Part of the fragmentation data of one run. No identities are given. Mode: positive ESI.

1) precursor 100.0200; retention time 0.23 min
#m/z (Th)	Height
58.998	70
59.941	2
59.999	4
77.009	46
78.009	2
82.014	100
83.014	5
95.019	7

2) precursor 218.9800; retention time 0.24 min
#m/z (Th)	Height
84.081	1
84.960	6
102.970	1
116.988	1
129.003	1
134.999	3
144.983	1
147.014	1
153.009	1
162.994	4
172.978	3
182.962	1
190.953	1
190.989	21
191.989	2
200.973	17
201.974	2
218.984	100

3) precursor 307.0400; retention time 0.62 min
#m/z (Th)	Height
70.065	1
84.081	1
140.007	1
169.064	5
170.072	7
179.044	4
189.028	3
204.058	1
205.041	15
206.056	12
207.038	100
208.042	27
288.026	3
289.010	1
307.040	8

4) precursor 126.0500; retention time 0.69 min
#m/z (Th)	Height
53.039	1
56.965	5
69.034	1
71.952	5
79.054	1
80.049	1
81.034	4
81.070	2
84.044	3
84.081	1
84.938	3
84.960	100
89.940	3
98.060	1
102.948	6
102.970	15
107.950	3
108.044	6
109.028	3
120.981	3

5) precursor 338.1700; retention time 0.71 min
#m/z (Th)	Height
51.021	5
70.065	12
84.081	14
130.087	7
185.784	6
204.216	6
252.086	7
309.970	6
338.168	100

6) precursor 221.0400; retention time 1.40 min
#m/z (Th)	Height
74.031	6
168.057	25
185.059	13
186.068	34
221.037	100

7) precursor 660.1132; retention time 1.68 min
#m/z (Th)	Height
62.028	5
76.872	6
104.906	5
181.197	6
183.818	6
237.014	6
256.051	7
264.017	100
282.028	67
453.062	78

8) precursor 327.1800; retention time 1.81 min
#m/z (Th)	Height
82.019	3
95.060	4
110.071	7
233.013	6
244.811	4
261.007	16
264.019	6
280.166	100
281.169	22
282.028	13
309.011	6
327.177	38

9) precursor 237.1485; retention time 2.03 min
#m/z (Th)	Height
84.081	58
90.037	100
99.061	49
121.065	91

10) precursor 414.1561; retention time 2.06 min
#m/z (Th)	Height
70.065	2
72.081	16
84.081	2
99.044	2
105.070	2
110.071	4
147.081	3
149.097	4
156.077	3
235.133	14
275.125	95
276.129	3
280.190	3
355.082	4
414.156	100

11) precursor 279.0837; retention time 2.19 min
#m/z (Th)	Height
54.969	5
70.066	8
82.939	5
84.081	9
91.944	6
98.097	6
165.066	7
199.800	6
206.961	6
279.084	100

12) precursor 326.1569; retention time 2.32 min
#m/z (Th)	Height
51.975	2
55.007	2
58.888	2
70.065	3
84.081	8
86.096	4
110.060	2
110.072	4
113.867	2
117.840	2
120.152	2
133.086	2
140.032	30
164.107	3
171.116	3
192.102	4
203.127	2
210.112	26
219.174	2
265.105	100
266.107	3
280.202	3
309.182	5
326.158	12

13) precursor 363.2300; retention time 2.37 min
#m/z (Th)	Height
54.053	5
66.092	6
70.066	7
74.891	6
84.081	15
86.097	8
89.866	5
96.886	5
96.935	6
100.926	5
116.071	8
162.014	6
317.200	15
344.278	8
363.231	100

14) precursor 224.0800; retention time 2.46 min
#m/z (Th)	Height
67.055	8
95.049	2
125.015	87
126.018	2
138.011	1
138.994	3
141.010	3
151.031	4
153.070	3
154.078	3
163.031	11
165.010	4
165.047	1
178.042	1
179.062	60
180.066	3
189.047	11
206.073	14
207.057	100
208.061	5
224.084	20

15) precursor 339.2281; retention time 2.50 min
#m/z (Th)	Height
55.055	6
59.962	3
60.044	3
70.065	6
80.050	5
83.049	5
84.081	63
101.060	8
110.071	4
124.039	23
130.087	7
134.096	4
173.097	3
210.149	8
220.134	20
238.144	17
258.185	19
275.211	12
276.196	100
277.199	6
293.044	6
321.041	4
321.217	34
339.231	100

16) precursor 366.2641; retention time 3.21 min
#m/z (Th)	Height
57.034	3
58.066	12
59.050	14
70.065	3
74.060	2
81.070	3
82.065	3
84.081	4
91.054	11
95.085	4
98.097	3
105.070	13
107.085	3
109.102	3
117.069	3
131.086	3
138.055	9
157.102	3
159.116	3
168.066	3
197.132	3
244.192	3
260.201	3
271.169	3
286.181	2
301.180	8
302.183	4
304.191	4
312.232	19
330.244	13
347.185	4
348.185	3
348.254	26
349.200	7
349.255	3
366.267	100

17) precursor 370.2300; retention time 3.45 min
#m/z (Th)	Height
58.969	2
66.062	2
72.081	2
81.070	2
83.085	2
84.081	3
86.097	2
91.055	2
93.070	2
95.085	2
110.071	2
123.081	2
133.101	2
135.117	1
145.101	3
202.084	2
211.148	2
225.163	2
351.219	3
353.248	3
370.228	100

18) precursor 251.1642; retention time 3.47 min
#m/z (Th)	Height
67.055	34
69.070	28
79.055	21
81.034	100
81.070	53
91.055	24
93.070	39
95.049	51
95.086	42
105.070	40
107.049	11
107.085	35
109.065	20
109.101	33
119.085	45
120.081	11
121.065	47
121.101	25
123.081	21
129.070	19
131.085	67
133.101	25
135.081	28
145.102	35
147.117	24
149.096	19
159.117	20
169.102	22
171.117	19
187.148	38
195.117	32
205.159	29
209.133	12
215.144	21
233.154	74
251.162	60

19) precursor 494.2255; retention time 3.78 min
#m/z (Th)	Height
84.081	2
86.096	2
93.873	1
104.107	2
109.100	1
110.071	1
121.101	1
125.000	1
146.057	5
147.066	8
184.073	11
191.055	2
202.084	100
203.087	2
313.151	6
325.153	11
327.166	1
340.054	1
355.081	2
369.142	8
464.005	1
472.501	1
494.225	64

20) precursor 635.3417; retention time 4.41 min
#m/z (Th)	Height
86.949	3
145.102	4
148.074	15
202.084	33
204.064	7
206.079	20
327.168	8
331.163	100
385.147	3
621.100	4
623.536	4

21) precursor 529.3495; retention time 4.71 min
#m/z (Th)	Height
95.028	5
95.085	12
106.980	5
107.086	6
127.985	5
152.051	5
281.288	5
405.277	9
529.350	100

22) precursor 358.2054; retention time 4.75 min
#m/z (Th)	Height
56.965	5
67.055	1
81.070	1
95.086	3
107.086	1
109.101	1
121.102	1
135.117	2
147.117	1
161.133	1
277.113	1
311.278	3
317.179	52
318.183	4
333.174	1
335.189	100
336.193	9
353.200	12
358.206	3

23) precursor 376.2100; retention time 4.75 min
#m/z (Th)	Height
58.066	1
67.055	2
69.070	2
71.050	2
81.070	3
90.037	7
93.070	3
95.086	11
99.080	3
107.086	2
109.101	3
119.049	2
119.085	2
130.032	3
131.085	2
133.101	2
135.117	2
173.133	1
187.149	2
221.111	72
222.114	22
223.106	3
238.041	1
317.178	38
334.155	3
335.189	69
336.195	3
353.202	11
357.203	2
376.214	100

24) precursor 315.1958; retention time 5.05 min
#m/z (Th)	Height
55.055	4
67.055	5
81.070	7
95.086	6
97.059	4
105.070	7
107.086	8
113.840	4
119.086	8
121.101	5
123.081	4
131.086	5
133.101	7
145.101	6
147.080	7
147.117	6
159.117	9
161.096	5
171.118	5
173.133	6
185.133	9
187.112	9
187.148	4
211.148	5
213.128	18
221.082	4
223.023	5
227.143	5
241.194	5
251.179	17
254.165	6
269.190	41
287.175	6
287.204	6
297.185	17
315.198	100

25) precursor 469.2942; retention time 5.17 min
#m/z (Th)	Height
81.070	39
85.065	13
93.070	30
95.086	52
105.070	14
107.086	45
109.101	48
111.081	14
119.085	43
121.101	70
133.101	34
135.080	100
135.117	28
145.101	33
147.117	37
149.132	14
157.101	13
159.117	61
161.132	48
171.117	30
173.132	86
175.148	26
177.127	25
185.133	29
187.148	37
199.149	22
205.158	64
213.164	14
228.049	29
327.116	33
344.173	28
345.181	54
377.285	49
379.300	25
405.278	15
469.291	79

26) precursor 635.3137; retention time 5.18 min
#m/z (Th)	Height
59.939	4
71.049	5
97.101	5
102.098	5
128.995	5
133.101	5
151.074	5
174.226	5
203.178	7
206.049	7
224.059	24
298.991	7
331.139	24
343.143	10
349.143	100
350.147	5
367.155	37
385.144	10
510.231	9
574.524	6

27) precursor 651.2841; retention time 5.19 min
#m/z (Th)	Height
50.042	6
52.959	5
65.973	6
89.060	6
118.904	7
154.119	8
180.102	34
359.106	11
365.117	100
550.902	8

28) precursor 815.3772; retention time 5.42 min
#m/z (Th)	Height
62.982	37
125.936	3
126.944	8
148.926	5
192.790	1
323.195	32
331.225	2
355.222	45
419.184	100
420.187	7
437.109	1
450.733	1
636.743	1
788.353	2

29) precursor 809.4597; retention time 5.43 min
#m/z (Th)	Height
62.982	18
125.936	2
126.944	7
323.196	16
355.222	23
419.184	100
420.188	7

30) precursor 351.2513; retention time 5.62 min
#m/z (Th)	Height
69.070	3
81.070	4
91.054	3
95.085	3
105.070	3
107.086	4
109.101	3
119.086	5
121.101	3
131.086	3
133.101	4
135.117	3
145.102	3
147.117	4
161.133	4
185.132	3
231.826	3
307.945	3
312.068	3
351.251	100

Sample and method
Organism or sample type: Mus musculus
Acquired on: Q Exactive
Preparation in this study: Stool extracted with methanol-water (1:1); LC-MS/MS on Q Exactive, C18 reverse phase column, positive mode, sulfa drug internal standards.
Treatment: BBS (control)
Strain: C57BL/6N
Extract: methanol-water (1:1)
Sleep: ad libitum
Time: surgery
Latitude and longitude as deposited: 42.06 N, 87.67 W
Method: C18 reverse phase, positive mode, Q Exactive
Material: stool
Data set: ONR Primary - Stool
Repository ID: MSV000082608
